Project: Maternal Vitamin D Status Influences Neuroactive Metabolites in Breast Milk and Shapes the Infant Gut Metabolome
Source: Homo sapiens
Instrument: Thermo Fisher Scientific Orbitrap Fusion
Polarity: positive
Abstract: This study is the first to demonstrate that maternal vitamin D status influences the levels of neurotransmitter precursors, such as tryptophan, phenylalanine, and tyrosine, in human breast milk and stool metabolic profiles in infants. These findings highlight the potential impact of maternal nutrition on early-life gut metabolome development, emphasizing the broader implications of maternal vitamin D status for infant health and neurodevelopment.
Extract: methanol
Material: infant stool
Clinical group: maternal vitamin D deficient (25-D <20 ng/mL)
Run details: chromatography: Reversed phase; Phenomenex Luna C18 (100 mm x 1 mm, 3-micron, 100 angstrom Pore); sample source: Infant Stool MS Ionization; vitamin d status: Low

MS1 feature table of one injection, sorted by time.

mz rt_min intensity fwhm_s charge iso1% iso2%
167.0339 2.50 2.3e4 16 - - -
638.1913 2.50 2.0e4 9 2 57 -
642.2035 2.50 1.6e4 14 - - -
381.0349 2.51 2.5e4 16 - - -
205.0311 2.51 2.2e4 13 - - -
338.5748 2.51 2.2e4 12 - - -
308.5888 2.51 1.6e4 5 - - -
311.6477 2.51 1.5e4 7 - - -
401.1762 2.51 1.4e4 11 - - -
337.0728 2.52 8.7e4 12 2 27 -
250.0921 2.53 3.6e4 12 - - -
310.0925 2.53 1.5e4 8 - - -
364.0325 2.56 3.8e4 15 - - -
333.0984 2.56 2.7e4 15 - - -
372.3039 2.56 1.6e4 7 - - -
310.1238 2.59 6.9e4 8 - - -
372.3038 2.62 1.5e4 3 - - -
371.2627 2.65 1.9e4 11 - - -
220.0816 2.65 1.5e4 15 - - -
201.9839 2.66 1.5e4 6 - - -
310.1271 2.69 2.6e4 17 - - -
400.0090 2.69 1.9e4 6 - - -
180.1019 2.69 1.6e4 333 - - -
371.3006 2.72 7.1e4 13 - - -
310.1021 2.73 1.6e4 4 - - -
325.1128 2.75 1.3e5 14 1 14 -
372.3039 2.75 1.6e4 7 - - -
440.1064 2.75 4.3e4 14 - - -
166.0533 2.76 2.4e4 15 - - -
360.1501 2.76 1.8e4 12 - - -
371.3002 2.77 7.2e4 3 1 24 -
405.0695 2.77 6.9e4 14 1 14 -
171.1016 2.78 2.3e4 124 - - -
456.1013 2.79 2.4e4 14 - - -
371.3000 2.80 5.8e4 3 - - -
371.3473 2.82 1.8e4 8 - - -
265.1798 2.83 2.3e4 346 - - -
345.5731 2.84 2.6e4 12 - - -
328.5977 2.84 2.3e4 13 - - -
336.5866 2.85 6.0e4 11 2 36 -
371.1008 2.86 6.2e4 385 - - -
355.0700 2.86 2.8e4 332 - - -
151.1118 2.86 1.8e4 328 - - -
121.1012 2.86 1.5e4 406 - - -
379.2510 2.86 3.3e4 266 - - -
299.0616 2.86 1.8e4 373 - - -
344.5727 2.87 6.2e4 12 2 32 -
434.3008 2.87 1.5e4 9 - - -
361.2409 2.88 2.5e4 55 - - -
277.1798 2.89 4.8e4 55 - - -
173.1397 2.89 4.7e4 9 - - -
104.0530 2.89 3.1e4 11 - - -
102.9704 2.89 1.6e4 17 - - -
221.1172 2.89 1.6e4 227 - - -
371.3006 2.89 7.0e4 7 - - -
520.3659 2.89 1.7e4 10 - - -
161.0122 2.89 1.4e4 11 - - -
286.9694 2.90 2.6e4 24 - - -
152.0541 2.90 2.5e4 13 - - -
445.1196 2.91 6.0e4 335 - - -
405.3212 2.91 5.3e4 264 1 22 -
403.3419 2.91 5.3e4 272 1 25 -
161.0961 2.92 4.9e4 322 - - -
151.0241 2.92 1.6e4 311 - - -
231.0975 2.92 3.5e4 13 - - -
387.3105 2.92 2.9e4 190 - - -
203.1067 2.92 2.3e4 306 - - -
178.9849 2.92 1.6e4 11 - - -
245.1132 2.93 3.6e4 15 - - -
151.0617 2.93 3.0e4 11 - - -
371.3653 2.93 1.8e4 22 - - -
176.9845 2.94 8.0e4 10 - - -
343.1234 2.94 7.9e4 18 1 15 -
420.1973 2.94 4.9e4 9 1 22 -
217.1183 2.94 3.6e4 14 - - -
418.6205 2.95 3.9e4 10 - - -
371.3355 2.95 2.8e4 10 - - -
181.0689 2.95 2.3e4 292 - - -
309.1178 2.95 2.2e4 11 - - -
141.0546 2.95 1.6e4 365 - - -
427.6071 2.95 1.6e4 8 - - -
471.1703 2.95 1.5e4 11 - - -
427.1082 2.95 1.5e4 12 - - -
227.1026 2.95 4.9e4 15 - - -
613.2308 2.97 1.8e4 7 2 63 -
288.9664 2.97 1.7e4 20 - - -
635.2381 2.97 1.0e5 9 1 26 -
153.0407 2.97 6.6e4 6 - - -
426.6064 2.97 3.2e4 12 - - -
250.0498 2.97 2.1e4 7 - - -
167.0373 2.97 2.1e4 8 - - -
295.0474 2.97 2.0e4 6 - - -
584.2286 2.97 2.0e4 10 2 41 -
294.0395 2.97 1.7e4 8 - - -
489.1807 2.99 1.1e5 9 - - -
231.1451 2.99 2.9e4 7 - - -
172.0968 2.99 2.3e4 17 - - -
593.1968 2.99 1.9e4 10 - - -
230.1863 2.99 1.7e4 8 - - -
189.0870 2.99 8.6e4 8 1 11 -
